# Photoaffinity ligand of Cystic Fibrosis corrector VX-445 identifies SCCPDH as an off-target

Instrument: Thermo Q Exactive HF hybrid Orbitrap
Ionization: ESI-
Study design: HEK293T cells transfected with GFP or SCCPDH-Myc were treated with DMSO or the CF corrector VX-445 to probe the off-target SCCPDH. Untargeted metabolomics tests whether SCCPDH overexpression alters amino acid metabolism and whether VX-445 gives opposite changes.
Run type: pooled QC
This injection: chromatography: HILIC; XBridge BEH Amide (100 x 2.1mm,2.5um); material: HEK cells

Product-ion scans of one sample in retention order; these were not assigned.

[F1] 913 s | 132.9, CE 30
132.9 / 1.000
82.2 / 0.027
127.4 / 0.025
69.5 / 0.025
125.0 / 0.023
51.1 / 0.022

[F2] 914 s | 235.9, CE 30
103.9 / 1.000
102.9 / 0.443
146.9 / 0.422
211.4 / 0.415
70.6 / 0.361
122.6 / 0.342
80.0 / 0.340
58.4 / 0.333
60.3 / 0.332
95.3 / 0.322

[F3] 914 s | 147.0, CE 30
62.0 / 1.000
102.9 / 0.221
87.9 / 0.218
59.0 / 0.188
119.0 / 0.118
123.9 / 0.105
144.4 / 0.103
67.7 / 0.099
124.1 / 0.093
51.9 / 0.089
80.5 / 0.089
97.9 / 0.088

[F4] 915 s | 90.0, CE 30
90.0 / 1.000
88.4 / 0.031
79.5 / 0.030
84.7 / 0.027
54.0 / 0.027
55.3 / 0.027
62.5 / 0.026

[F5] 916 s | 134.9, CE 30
134.9 / 1.000
68.2 / 0.025
66.0 / 0.025
109.5 / 0.025
95.3 / 0.022
95.4 / 0.019

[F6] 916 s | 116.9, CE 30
116.9 / 1.000
99.9 / 0.254
106.8 / 0.033
59.0 / 0.033

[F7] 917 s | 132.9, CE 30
132.9 / 1.000
72.6 / 0.029
119.8 / 0.024
73.3 / 0.024
96.9 / 0.023
53.7 / 0.023
95.9 / 0.022

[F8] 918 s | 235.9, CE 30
103.9 / 1.000
211.4 / 0.809
123.9 / 0.529
62.1 / 0.500
87.4 / 0.434
67.6 / 0.384

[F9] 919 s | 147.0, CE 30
62.0 / 1.000
102.9 / 0.271
87.9 / 0.117
59.0 / 0.114
123.9 / 0.096
57.3 / 0.086
59.0 / 0.074

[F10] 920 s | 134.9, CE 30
134.9 / 1.000
53.9 / 0.024
106.0 / 0.023
93.6 / 0.023
97.5 / 0.022
131.1 / 0.021
100.3 / 0.020

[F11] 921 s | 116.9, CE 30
116.9 / 1.000
99.9 / 0.222
106.1 / 0.043
105.1 / 0.037
52.6 / 0.034
53.6 / 0.034

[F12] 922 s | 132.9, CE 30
132.9 / 1.000
83.9 / 0.025
51.8 / 0.021
